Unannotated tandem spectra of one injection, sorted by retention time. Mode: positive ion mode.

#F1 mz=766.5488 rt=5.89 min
577.518 100
625.516 16
749.527 6
766.548 61

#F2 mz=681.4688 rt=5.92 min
59.062 2
59.080 1
119.086 37
133.063 2
135.080 3
195.025 2
195.036 4
359.108 3
395.304 2
413.321 6
543.385 4
547.389 6
621.320 1
623.467 1
664.427 4
681.474 100

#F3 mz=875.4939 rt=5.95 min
116.967 5
195.036 72
575.513 3
576.508 2
603.532 17
604.529 3
690.645 25
788.452 4
788.535 11
875.496 100

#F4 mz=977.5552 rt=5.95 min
184.073 8
186.083 5
256.078 4
264.271 20
274.092 17
274.103 3
292.101 40
454.157 5
630.608 12
657.231 100
781.528 7
782.542 30
782.578 14
783.536 7
783.566 64
783.582 12
783.608 7
810.672 14
878.585 4
954.706 15
960.529 6
969.029 12

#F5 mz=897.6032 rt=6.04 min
184.073 21
703.573 100
897.594 32

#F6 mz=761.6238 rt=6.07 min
184.074 100
185.077 11
576.508 4
604.539 4
703.575 98

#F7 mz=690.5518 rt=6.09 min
125.001 4
184.074 100
549.494 4
575.504 41
578.517 4
673.487 7

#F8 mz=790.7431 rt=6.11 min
184.074 5
369.351 66
404.389 26
603.532 12
604.535 12
605.543 100
649.510 4

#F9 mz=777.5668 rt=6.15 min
591.534 11
592.536 100
636.503 4

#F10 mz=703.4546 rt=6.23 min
184.074 100
577.518 6
685.566 4
703.452 57

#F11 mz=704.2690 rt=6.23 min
184.074 100
185.076 12
282.278 5
578.521 9

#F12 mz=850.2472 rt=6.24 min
223.065 4
266.999 4
281.050 8
297.083 4
341.020 10
355.070 43
371.102 29
429.088 15
445.119 19
503.107 6
519.140 4
577.145 2
665.557 2
790.502 1
815.211 16
850.249 100

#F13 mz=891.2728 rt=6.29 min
59.064 7
605.543 25
606.549 28
607.548 8
611.589 11
613.562 11
614.551 27
629.598 7
706.577 27
790.553 15
791.565 14
791.647 19
792.564 6
792.659 11
793.662 30
810.671 7
831.502 8
831.537 7
832.581 10
833.596 14
874.573 13
891.271 100

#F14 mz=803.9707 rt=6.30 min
184.074 100
305.287 3
350.306 5
370.364 4
484.375 8
520.301 13
587.538 28
587.553 13
588.540 7
605.550 11
606.571 18
617.545 9
618.555 87
618.596 8
732.571 10
744.553 43
745.553 7
785.661 5
786.555 11

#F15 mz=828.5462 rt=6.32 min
184.074 2
457.202 2
459.216 5
477.227 1
546.248 4
623.506 1
643.559 2
645.483 11
648.623 2
741.473 27
769.477 13
770.584 1
806.569 2
810.677 3
828.545 100

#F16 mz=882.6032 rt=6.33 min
184.073 9
605.549 100
865.577 14
882.597 73

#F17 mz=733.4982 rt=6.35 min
125.000 4
184.073 100
185.076 30
731.206 7

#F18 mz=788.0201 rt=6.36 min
59.065 4
184.073 54
185.073 3
341.316 4
579.533 51
603.535 100
646.469 4
711.581 4

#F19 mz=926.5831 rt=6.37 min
184.074 11
732.550 100
926.577 24

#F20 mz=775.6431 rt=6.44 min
184.073 25
717.586 100
775.632 21

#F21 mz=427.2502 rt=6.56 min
164.985 15
165.090 1
176.983 1
179.001 23
180.978 4
194.995 4
232.995 1
247.064 12
261.081 4
324.327 2
329.139 1
344.983 1
345.169 1
427.252 100

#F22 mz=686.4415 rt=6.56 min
100.113 53
267.002 5
297.242 8
299.249 12
299.257 15
311.258 29
323.277 18
325.271 10
327.232 8
355.056 4
355.282 4
376.266 16
388.264 12
413.292 13
427.311 9
441.316 23
523.468 36
537.487 14
545.491 39
563.457 11
587.248 6
686.449 100

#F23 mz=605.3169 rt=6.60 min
117.010 6
179.000 2
180.000 2
217.020 4
225.990 2
247.062 2
337.275 3
390.141 4
411.050 3
427.250 20
428.253 55
429.369 13
445.363 2
471.217 2
472.219 3
554.301 2
570.337 12
575.304 36
588.341 6
588.474 2
605.315 100

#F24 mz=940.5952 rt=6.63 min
184.073 11
746.565 100
808.666 5
940.592 31

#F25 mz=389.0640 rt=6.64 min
116.968 29
134.979 4
195.036 100
371.054 20
389.066 6

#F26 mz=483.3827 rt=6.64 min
59.062 5
81.072 2
89.062 4
117.037 31
117.052 4
195.044 2
199.110 7
283.177 26
284.170 7
409.347 42
427.355 8
466.469 19
483.386 100

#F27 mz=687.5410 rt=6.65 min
59.062 5
100.108 1
131.069 1
133.087 1
177.111 1
221.139 1
414.277 2
432.092 1
499.433 18
611.467 3
611.488 5
629.467 1
629.496 3
678.935 8
687.539 100

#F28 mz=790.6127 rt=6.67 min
184.073 5
605.548 100
732.604 11

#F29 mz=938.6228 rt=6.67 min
116.969 4
184.073 3
195.036 56
546.519 8
564.512 2
564.532 5
605.546 17
726.549 4
726.585 18
744.559 4
744.590 4
746.576 9
938.621 100

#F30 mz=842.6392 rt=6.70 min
184.073 11
657.578 16
784.582 100

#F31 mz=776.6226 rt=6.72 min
184.073 21
339.291 6
340.295 7
341.297 4
385.274 12
386.278 21
387.281 15
390.277 7
391.278 11
392.276 7
591.569 100
635.528 13
718.572 85

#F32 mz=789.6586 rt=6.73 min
184.073 23
604.536 3
731.603 100

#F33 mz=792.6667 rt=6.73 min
184.073 67
264.268 6
605.548 5
606.554 8
607.555 44
651.532 6
734.566 100

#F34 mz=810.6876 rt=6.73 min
184.074 40
185.078 4
262.050 6
264.269 23
612.608 13
630.617 41
648.624 7
792.670 100

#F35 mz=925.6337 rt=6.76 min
184.074 18
355.070 3
631.624 4
731.604 100
793.672 26
811.684 9
891.639 21
925.633 18

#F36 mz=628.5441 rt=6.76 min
313.274 18
341.306 7
355.284 14
371.104 3
593.510 100
611.494 4
611.525 7
628.549 29

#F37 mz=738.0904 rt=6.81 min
125.001 3
184.073 100
185.076 47
186.076 27
719.564 3

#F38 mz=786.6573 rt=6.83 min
59.062 3
184.073 7
185.076 1
186.077 1
264.269 3
282.279 1
284.295 1
530.532 2
548.540 7
566.548 1
606.618 7
624.627 10
710.591 16
728.599 5
768.667 1
784.139 1
786.653 100

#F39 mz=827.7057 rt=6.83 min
184.073 8
264.267 18
409.279 3
530.529 12
548.538 36
566.563 4
710.591 100
728.601 56
767.583 4
769.591 39
792.672 10
809.671 4
810.682 7
827.697 52

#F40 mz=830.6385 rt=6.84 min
184.074 30
227.122 3
399.231 4
483.371 4
633.634 4
637.446 4
645.579 100
647.507 3
650.639 7
651.651 13
668.642 4
713.614 6
731.594 4
731.622 4
770.537 3
771.481 4
772.588 41
813.660 4
813.701 10

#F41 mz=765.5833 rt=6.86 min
125.000 6
184.073 77
185.075 32
186.077 42
187.082 13
188.083 6
387.270 4
496.347 4
504.344 5
568.552 20
577.511 11
579.538 8
580.535 100
585.567 12
586.568 22
624.520 4
748.614 24
760.578 64
761.588 5
763.133 4

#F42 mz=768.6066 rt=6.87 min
184.073 19
627.532 100
760.584 31

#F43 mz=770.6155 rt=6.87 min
184.073 30
185.077 5
250.253 3
262.252 18
560.541 6
572.539 34
574.557 4
590.547 40
628.536 4
629.540 35
752.600 100
760.580 34
761.584 70
762.587 67
763.592 23

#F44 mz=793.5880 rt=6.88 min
184.073 14
606.554 4
607.556 5
608.564 25
651.536 6
652.535 100
734.563 4
735.570 32

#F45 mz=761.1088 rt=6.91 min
86.098 4
125.001 9
184.074 100
185.076 10
758.144 4

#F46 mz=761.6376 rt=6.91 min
86.098 4
125.001 10
184.074 100
184.852 4
184.963 7
185.076 39
496.338 3
497.343 4
759.146 18

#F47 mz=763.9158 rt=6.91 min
125.000 4
184.074 100
185.077 42
186.078 31
187.080 4
566.552 3
584.559 4
761.144 4
761.588 4

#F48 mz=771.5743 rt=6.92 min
184.073 23
262.256 5
504.335 3
573.541 10
574.550 4
577.513 5
591.546 7
599.502 13
630.545 7
723.494 18
736.605 8
753.605 30
754.616 4
760.583 100
761.590 7
763.593 3

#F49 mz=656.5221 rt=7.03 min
281.249 4
311.256 20
341.306 30
355.283 19
385.271 4
621.542 100
639.553 8
656.528 22

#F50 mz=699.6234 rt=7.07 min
59.062 14
312.277 1
579.535 5
601.519 7
682.471 1
682.488 1
699.620 100

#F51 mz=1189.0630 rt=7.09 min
289.152 7
760.582 15
810.603 3
937.113 5
937.611 3
993.650 5
1050.192 6
1050.699 4
1087.343 5
1087.673 7
1120.370 29
1120.701 29
1139.378 3
1139.709 5
1173.262 7
1173.769 5
1177.718 7
1178.051 7
1183.389 83
1183.723 100
1184.050 6
1189.066 6

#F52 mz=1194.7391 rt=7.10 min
289.151 10
588.316 5
614.330 5
937.107 8
993.652 8
1050.197 8
1087.341 7
1087.676 9
1120.363 34
1120.697 37
1123.732 6
1139.704 6
1173.264 10
1173.766 7
1177.718 10
1178.046 8
1183.388 100
1183.723 94
1184.054 8
1189.063 11
1189.399 10
1194.750 7

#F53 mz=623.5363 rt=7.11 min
59.063 42
195.037 13
341.308 1
429.372 5
605.536 2
605.561 4
623.538 100

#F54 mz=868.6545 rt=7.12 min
184.074 11
683.596 15
810.599 100

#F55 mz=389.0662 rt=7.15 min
116.968 28
134.978 4
195.036 100
371.055 18
389.066 6

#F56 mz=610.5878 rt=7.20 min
59.064 52
264.270 9
311.258 5
312.263 10
313.264 5
337.275 5
338.277 10
339.281 7
534.525 9
552.540 2
574.555 5
575.492 30
592.564 14
593.504 9
608.628 2
610.585 100

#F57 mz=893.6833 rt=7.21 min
264.269 7
265.272 5
615.626 8
632.629 3
633.634 21
651.646 3
795.688 100
813.697 27

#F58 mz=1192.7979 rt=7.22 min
259.170 22
264.269 2
517.520 1
534.524 22
535.527 6
536.533 3
552.536 14
553.544 3
554.541 2
841.531 2
843.524 1
897.580 1
899.617 1
951.524 1
1007.583 10
1045.643 1
1063.647 13
1101.723 1
1119.707 12
1157.746 1
1175.775 7
1192.793 100

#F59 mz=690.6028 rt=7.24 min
83.088 4
100.113 40
139.125 3
184.080 3
264.263 3
264.277 5
575.511 12
690.603 100

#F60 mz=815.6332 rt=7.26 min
184.074 13
264.269 11
588.569 5
600.569 29
602.582 4
618.581 32
636.598 4
728.562 8
755.456 6
755.488 3
780.633 100
798.642 59
815.632 37

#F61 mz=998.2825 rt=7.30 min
147.068 1
221.085 2
223.069 2
266.996 3
281.050 5
295.105 1
297.086 3
341.016 6
355.069 20
371.101 20
415.041 2
429.090 17
445.121 10
503.107 6
519.133 1
728.554 1
762.600 1
963.256 15
998.287 100

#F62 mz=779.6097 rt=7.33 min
388.292 3
389.306 62
390.308 100
391.281 27
512.315 4
513.316 6
637.556 6
638.557 96
721.592 15
761.565 5

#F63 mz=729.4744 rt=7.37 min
265.253 4
266.257 4
292.301 6
293.304 5
305.284 5
306.288 5
339.289 100
340.293 96
390.277 78
391.281 76
462.298 12
463.302 15
464.314 3
465.316 4
570.533 3
587.540 11
588.542 79
711.551 14
727.225 6

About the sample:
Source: Mus musculus
Time: 36 weeks of age
Strain: BTBR
Material: sciatic nerve
Method: QTOF positive mode
Genotype: ob/+ heterozygote
Treatment: control diet
Dataset: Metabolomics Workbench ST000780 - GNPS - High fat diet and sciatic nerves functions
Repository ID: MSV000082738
